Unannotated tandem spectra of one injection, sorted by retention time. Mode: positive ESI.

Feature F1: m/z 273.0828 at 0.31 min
strong (>30%): 143.0195 155.0188 161.0296 173.0298 185.0297
medium (5-30%): 97.0301 109.0300 119.0184 127.0392 130.0856 131.0191 138.0548 144.0213 145.0174 149.0289 156.0227 162.0334 163.0284 167.0208 191.0406 203.0412 245.0516

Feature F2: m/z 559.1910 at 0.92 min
strong (>30%): 188.0710
medium (5-30%): 146.0601 189.0755 205.0979
weak (<5%): 144.0833 159.0920 163.0406 206.0981

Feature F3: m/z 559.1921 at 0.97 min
strong (>30%): 188.0711
medium (5-30%): 146.0617 189.0745 205.0973
weak (<5%): 159.0932 163.0405 206.1026

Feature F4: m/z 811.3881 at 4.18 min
strong (>30%): 399.1788 417.1891
medium (5-30%): 400.1825 418.1925 419.1711
weak (<5%): 331.1906 359.1859 360.1892 377.1961 378.2011 379.1765 401.1594 415.1723

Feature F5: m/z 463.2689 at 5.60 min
strong (>30%): 215.1067 221.0797 233.1186 239.0945 257.1200 259.1341 271.1320 273.1115 275.1281 287.1274 293.1376 325.1773 327.1574 341.1754 343.1911 345.1710 361.1980 413.2337 431.2452 447.2411 447.2747 461.2491

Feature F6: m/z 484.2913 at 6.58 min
strong (>30%): 233.1183 257.1179 259.0970 275.1285 287.1278 345.1689 347.1877 363.1809
medium (5-30%): 113.0604 215.1083 241.0882 247.1313 249.1104 259.1313 273.1134 291.1219 327.1606 329.1727 343.1896 346.1718 361.2012 365.1974

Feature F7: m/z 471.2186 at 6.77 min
strong (>30%): 283.0949 338.1488 339.1569
medium (5-30%): 270.0883 271.0911 282.0840 283.1294 284.0982 290.1048 295.0954 296.0995 323.1259 340.1599 347.0939 402.1484 407.2204 408.2245 423.1709 471.2230
weak (<5%): 337.1391 387.1479 403.1549

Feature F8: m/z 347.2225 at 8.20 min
strong (>30%): 217.0866 235.0974
medium (5-30%): 175.0408 175.0748 189.0909 193.0507 199.0761 203.0725 207.0665 218.0905 221.0817 236.1014 257.1172 273.1468 275.1285 291.1589 293.1380
weak (<5%): 135.0825 161.0601 205.0869 223.0982 225.0768

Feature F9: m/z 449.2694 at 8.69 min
strong (>30%): 251.0711 269.0813 325.1437
medium (5-30%): 219.1033 252.0746 270.0840 313.1047 326.1476 382.1765
weak (<5%): 163.0386 217.0891 220.1063 221.0804 223.0744 257.0797 275.1656 277.1432 293.1375 299.0880 307.1325 323.1281 383.1819

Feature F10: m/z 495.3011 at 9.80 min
strong (>30%): 495.3003
weak (<5%): 270.3167

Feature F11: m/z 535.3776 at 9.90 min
strong (>30%): 203.0697 221.0824 343.1920
medium (5-30%): 135.1205 204.0733 219.0995 222.0861 275.1287 277.1413 282.2824 284.1377 285.1502 287.1291 325.1787 326.1844 341.2152 342.2144 344.1942 397.2362 411.2511
weak (<5%): 399.2527 467.3120

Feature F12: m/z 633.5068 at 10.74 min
strong (>30%): 633.5048
medium (5-30%): 239.2404 355.2839 377.2694 383.3166 523.4763 545.4582
weak (<5%): 384.3113 524.4749

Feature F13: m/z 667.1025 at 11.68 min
strong (>30%): 667.1032
medium (5-30%): 423.2635

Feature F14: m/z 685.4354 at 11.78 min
strong (>30%): 685.4355
weak (<5%): 683.4265

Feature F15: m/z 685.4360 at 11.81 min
strong (>30%): 685.4360
weak (<5%): 552.3375

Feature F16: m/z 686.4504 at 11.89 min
strong (>30%): 686.4473
medium (5-30%): 135.0047 394.2459 417.2385 533.3369 670.7792 671.4432
weak (<5%): 671.1149

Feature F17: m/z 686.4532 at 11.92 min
strong (>30%): 686.4517
medium (5-30%): 135.0023 423.2654 670.7787 671.1203 671.4578 684.4357
weak (<5%): 99.0812 394.2476 452.2780 539.3461

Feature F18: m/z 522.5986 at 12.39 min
strong (>30%): 522.5988
weak (<5%): 520.5953

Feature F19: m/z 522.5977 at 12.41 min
strong (>30%): 522.5982
weak (<5%): 521.2622

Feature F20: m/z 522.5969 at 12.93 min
strong (>30%): 522.5971
weak (<5%): 520.5807

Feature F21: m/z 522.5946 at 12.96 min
strong (>30%): 522.5988
medium (5-30%): 520.5799
weak (<5%): 519.3536

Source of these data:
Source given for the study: food fermentation metagenome
Acquired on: maXis
Study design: Untargeted LC-MS/MS metabolomics of a plate of fermented food samples (pickles, yogurt, tempeh, miso, bread, chocolate, salami and others) from the Global FoodOmics project. Samples are ethanol extracts with no designed treatment comparison; foods differ by type.
Preparation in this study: Standard ethanol extraction; C18 reversed-phase UHPLC, Bruker maXis Impact, positive polarity data-dependent LC-MS/MS.
Method: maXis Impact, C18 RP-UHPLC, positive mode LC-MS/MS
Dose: 10 uL injection
Material: Grain_mixtures_zoo_foods_other_plant
Food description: Styrian Golding hops pellet
Extract: ethanol
Dataset: GFOP - Food - Plate4 fermented
